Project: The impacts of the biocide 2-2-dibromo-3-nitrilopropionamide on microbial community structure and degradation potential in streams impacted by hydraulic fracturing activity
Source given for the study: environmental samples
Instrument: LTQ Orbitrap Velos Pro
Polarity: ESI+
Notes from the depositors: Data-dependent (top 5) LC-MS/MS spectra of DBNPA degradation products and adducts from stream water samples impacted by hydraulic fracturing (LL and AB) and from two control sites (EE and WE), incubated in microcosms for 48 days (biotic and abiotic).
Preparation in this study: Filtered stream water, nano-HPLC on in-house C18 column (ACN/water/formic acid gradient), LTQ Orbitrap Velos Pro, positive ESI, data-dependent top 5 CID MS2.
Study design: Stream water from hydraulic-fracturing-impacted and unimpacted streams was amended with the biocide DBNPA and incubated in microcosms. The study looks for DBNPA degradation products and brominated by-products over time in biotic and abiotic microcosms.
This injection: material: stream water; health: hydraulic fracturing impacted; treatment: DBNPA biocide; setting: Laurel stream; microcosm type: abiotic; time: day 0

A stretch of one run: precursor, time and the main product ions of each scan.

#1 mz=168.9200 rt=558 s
151.1119:28 151.0863:16 151.0754:39 151.0393:19 150.9145:73 141.0664:17 141.0546:14 140.0709:18 127.0868:31 127.0391:46 124.0388:16 123.0803:28 109.0647:16 102.9848:100

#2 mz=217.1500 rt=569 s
200.1281:100 200.0918:6 199.0966:11 173.0809:14 155.0703:28 155.0029:4

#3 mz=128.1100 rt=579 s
111.0441:100 110.0601:81 100.0757:39 82.0651:76 72.0443:4

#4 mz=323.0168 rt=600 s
323.0187:100 306.1449:2 305.0278:1 304.7996:1 304.0243:5 295.0239:19 251.0341:14 223.0388:2 102.9849:1

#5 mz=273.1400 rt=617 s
256.1179:100 255.1339:71 238.1074:18 228.1231:6 146.0812:3 128.0707:4

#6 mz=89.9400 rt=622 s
88.0042:12 87.0040:29 83.9967:13 83.0646:6 82.9965:88 78.9989:12 77.9987:100 72.0443:7 68.9934:29 63.8998:6

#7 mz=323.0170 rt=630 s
323.0183:100 306.1445:1 305.0276:1 304.0239:5 295.0236:20 251.0338:14 223.0390:1

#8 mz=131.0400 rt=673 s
114.0913:12 112.9558:100 102.9848:6 98.0476:3

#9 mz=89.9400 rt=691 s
88.0042:16 87.0041:37 83.9967:15 83.0274:6 82.9965:100 78.9990:16 77.9987:93 72.0443:12 68.9934:29 65.9122:5 52.0122:5 51.9452:5 50.9404:7

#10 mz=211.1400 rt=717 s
194.1176:100 187.9167:21 184.9436:5 169.9062:63 166.9331:6 84.0807:46

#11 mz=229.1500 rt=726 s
212.1280:100 211.1441:23 200.0944:4 84.0807:19

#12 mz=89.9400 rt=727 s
87.0040:32 83.9968:9 82.9965:81 78.9989:22 77.9987:100 71.9929:5 68.9934:27 56.9790:5 51.0265:5

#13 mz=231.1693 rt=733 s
215.1470:100 214.1662:5 213.9005:4 210.0522:6 204.1231:5 172.1333:5 161.0840:13 150.9195:4 114.0834:5 110.9613:4 107.8817:4 102.9846:26 73.0741:4 57.9908:5

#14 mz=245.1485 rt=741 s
229.1265:100 228.1423:10 227.8844:46 227.8752:8 209.1649:4 185.1365:8 184.1333:5 164.0805:4 162.0764:4 129.0739:6 128.0708:4 102.9847:8 101.0790:17 100.0757:22

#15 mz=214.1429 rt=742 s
197.9919:4 197.1365:100 196.9294:20 181.1486:5 172.8720:4 169.9053:4 153.9906:4 149.0283:4 123.9450:5 123.0275:4 119.9508:5 109.1308:4 102.9847:25 70.0232:4

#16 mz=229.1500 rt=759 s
212.1281:100 211.1442:24 84.0807:18

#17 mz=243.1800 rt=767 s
226.1073:4 215.1516:20 193.1385:100 173.1229:10 123.1169:4

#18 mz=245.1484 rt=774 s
229.1262:100 228.1422:9 227.9962:19 227.9714:74 227.8840:35 204.9801:10 199.9765:10 185.1368:8 183.9816:33 171.9817:8 155.9867:19 102.9847:10 101.0789:15 100.0756:19

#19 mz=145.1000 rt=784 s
128.0706:100 127.0947:19 126.9478:3 117.1103:3 117.0698:4 111.0438:3 105.9345:4 103.0752:5 102.9847:5 99.0439:5 85.0282:3

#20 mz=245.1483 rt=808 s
229.1263:43 227.9960:26 227.9715:100 227.8841:45 222.9906:8 204.9801:15 199.9766:19 186.1124:44 183.9817:51 171.9816:14 162.0761:17 155.9868:32 102.9848:7 100.0757:11

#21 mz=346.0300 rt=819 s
346.0344:48 328.0237:100 302.0445:8 284.0340:79

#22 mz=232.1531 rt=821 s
232.1542:12 215.1470:11 172.1331:100

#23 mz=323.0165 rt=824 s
323.0186:100 305.0275:1 304.9651:6 304.0241:5 295.0237:20 251.0340:14 223.0390:1

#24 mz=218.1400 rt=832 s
200.1281:100 199.9767:41 182.1176:7 173.9974:9 171.9817:8 156.0736:5 155.9868:59 129.9712:3 115.9555:5 86.0964:3

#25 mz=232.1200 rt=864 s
215.1471:11 214.1074:27 196.0968:5 172.1331:100 100.0757:8

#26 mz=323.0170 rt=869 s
323.0184:100 305.0276:1 304.9648:7 304.0239:6 295.0236:18 251.0339:15 223.0387:1

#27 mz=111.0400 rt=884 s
108.0857:8 93.0695:14 89.9487:7 89.0081:7 83.0490:100 77.8947:7

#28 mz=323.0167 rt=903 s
323.0184:100 305.0282:1 304.9649:3 304.0241:5 295.0237:19 251.0339:14 223.0389:1

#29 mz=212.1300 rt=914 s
212.1281:3 194.1175:26 194.0925:6 194.0811:10 193.9297:5 193.9066:13 177.0659:3 170.9139:3 140.0705:4 128.0706:100 111.0440:10 100.0756:5 85.0647:6 84.0807:4

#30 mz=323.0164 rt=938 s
323.0184:100 305.0278:1 304.9648:1 304.0240:5 295.0237:19 251.0339:15 223.0388:2
